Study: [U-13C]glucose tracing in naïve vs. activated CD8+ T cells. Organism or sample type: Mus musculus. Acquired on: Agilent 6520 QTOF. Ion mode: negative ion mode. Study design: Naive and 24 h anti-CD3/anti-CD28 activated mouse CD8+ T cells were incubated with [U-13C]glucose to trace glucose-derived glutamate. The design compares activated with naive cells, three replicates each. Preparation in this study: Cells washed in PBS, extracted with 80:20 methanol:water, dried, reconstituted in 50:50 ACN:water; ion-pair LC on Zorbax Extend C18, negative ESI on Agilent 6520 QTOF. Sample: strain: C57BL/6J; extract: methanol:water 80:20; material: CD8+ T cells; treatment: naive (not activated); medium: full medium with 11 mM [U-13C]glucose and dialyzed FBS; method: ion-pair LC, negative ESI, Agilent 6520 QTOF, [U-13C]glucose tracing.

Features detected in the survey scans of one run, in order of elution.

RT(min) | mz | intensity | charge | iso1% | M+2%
3.28 | 407.011 | 1.5e3 | - | - | -
3.28 | 421.019 | 1.3e3 | - | - | -
3.28 | 459.018 | 1.2e3 | - | - | -
3.29 | 469.018 | 1.3e3 | - | - | -
3.29 | 212.995 | 1.2e3 | - | - | -
3.29 | 263.002 | 1.2e3 | - | - | -
3.29 | 234.997 | 1.1e3 | - | - | -
3.30 | 387.020 | 1.6e3 | - | - | -
3.30 | 349.008 | 1.5e3 | - | - | -
3.30 | 295.010 | 1.7e3 | - | - | -
3.30 | 159.008 | 1.2e3 | - | - | -
3.30 | 491.013 | 1.2e3 | - | - | -
3.31 | 373.009 | 3.0e3 | - | - | -
3.31 | 379.002 | 1.9e3 | - | - | -
3.31 | 439.013 | 1.5e3 | - | - | -
3.31 | 363.009 | 1.3e3 | - | - | -
3.31 | 311.003 | 1.3e3 | - | - | -
3.31 | 315.009 | 1.2e3 | - | - | -
3.31 | 580.999 | 1.1e3 | - | - | -
3.31 | 359.004 | 2.1e3 | - | - | -
3.31 | 345.009 | 1.4e3 | - | - | -
3.31 | 501.021 | 1.3e3 | - | - | -
3.31 | 483.024 | 1.1e3 | - | - | -
3.31 | 375.010 | 2.5e3 | - | - | -
3.31 | 269.000 | 2.1e3 | - | - | -
3.31 | 427.009 | 1.2e3 | - | - | -
3.32 | 383.018 | 1.7e3 | - | - | -
3.32 | 313.006 | 1.3e3 | - | - | -
3.32 | 192.999 | 1.2e3 | - | - | -
3.32 | 213.000 | 1.2e3 | - | - | -
3.32 | 493.020 | 1.2e3 | - | - | -
3.32 | 347.004 | 1.1e3 | - | - | -
3.33 | 321.010 | 1.7e3 | - | - | -
3.33 | 463.021 | 1.2e3 | - | - | -
3.33 | 260.999 | 1.1e3 | - | - | -
3.33 | 499.021 | 1.3e3 | - | - | -
3.33 | 267.002 | 1.3e3 | - | - | -
3.33 | 343.008 | 2.5e3 | - | - | -
3.33 | 303.008 | 1.7e3 | - | - | -
3.33 | 353.027 | 1.5e3 | - | - | -
3.33 | 207.004 | 1.4e3 | - | - | -
3.33 | 463.013 | 1.2e3 | - | - | -
3.34 | 337.012 | 1.7e3 | - | - | -
3.34 | 236.997 | 1.5e3 | - | - | -
3.34 | 162.995 | 1.5e3 | - | - | -
3.34 | 461.024 | 1.1e3 | - | - | -
3.35 | 387.015 | 1.8e3 | - | - | -
3.35 | 315.002 | 1.5e3 | - | - | -
3.35 | 271.011 | 1.1e3 | - | - | -
3.35 | 475.014 | 1.3e3 | - | - | -
3.35 | 186.996 | 1.3e3 | - | - | -
3.35 | 329.001 | 1.7e3 | - | - | -
3.35 | 186.000 | 1.4e3 | - | - | -
3.35 | 447.024 | 1.3e3 | - | - | -
3.35 | 175.002 | 1.1e3 | - | - | -
3.36 | 283.008 | 1.5e3 | - | - | -
3.36 | 507.019 | 1.2e3 | - | - | -
3.36 | 159.011 | 1.1e3 | - | - | -
3.36 | 491.016 | 1.3e3 | - | - | -
3.36 | 505.022 | 1.2e3 | - | - | -
3.36 | 537.026 | 1.1e3 | - | - | -
3.37 | 269.001 | 2.2e3 | - | - | -
3.37 | 359.003 | 2.0e3 | - | - | -
3.37 | 281.005 | 1.6e3 | - | - | -
3.37 | 477.020 | 1.2e3 | - | - | -
3.37 | 307.006 | 2.2e3 | - | - | -
3.37 | 327.005 | 2.0e3 | - | - | -
3.37 | 301.007 | 1.9e3 | - | - | -
3.37 | 395.009 | 1.9e3 | - | - | -
3.37 | 473.013 | 1.6e3 | - | - | -
3.37 | 278.994 | 1.6e3 | - | - | -
3.37 | 361.002 | 2.7e3 | - | - | -
3.37 | 273.016 | 2.1e3 | - | - | -
3.37 | 377.008 | 1.9e3 | - | - | -
3.37 | 453.016 | 1.7e3 | - | - | -
3.37 | 485.016 | 1.3e3 | - | - | -
3.38 | 379.006 | 1.8e3 | - | - | -
3.38 | 225.000 | 1.6e3 | - | - | -
3.38 | 229.000 | 1.5e3 | - | - | -
3.38 | 101.021 | 1.3e3 | - | - | -
3.38 | 581.001 | 1.2e3 | - | - | -
3.39 | 323.010 | 2.6e3 | - | - | -
3.39 | 218.993 | 2.2e3 | - | - | -
3.39 | 435.015 | 1.6e3 | - | - | -
3.39 | 207.004 | 1.3e3 | - | - | -
3.39 | 507.025 | 1.2e3 | - | - | -
3.39 | 565.026 | 1.1e3 | - | - | -
3.39 | 337.013 | 2.1e3 | - | - | -
3.39 | 421.015 | 1.7e3 | - | - | -
3.39 | 447.018 | 1.5e3 | - | - | -
3.39 | 127.002 | 1.4e3 | - | - | -
3.39 | 465.020 | 1.3e3 | - | - | -
3.39 | 545.018 | 1.1e3 | - | - | -
3.39 | 265.001 | 1.9e3 | - | - | -
3.39 | 371.014 | 1.8e3 | - | - | -
3.39 | 264.013 | 1.7e3 | - | - | -
3.39 | 231.001 | 1.7e3 | - | - | -
3.39 | 383.014 | 1.5e3 | - | - | -
3.39 | 223.009 | 1.5e3 | - | - | -
3.39 | 262.998 | 1.5e3 | - | - | -
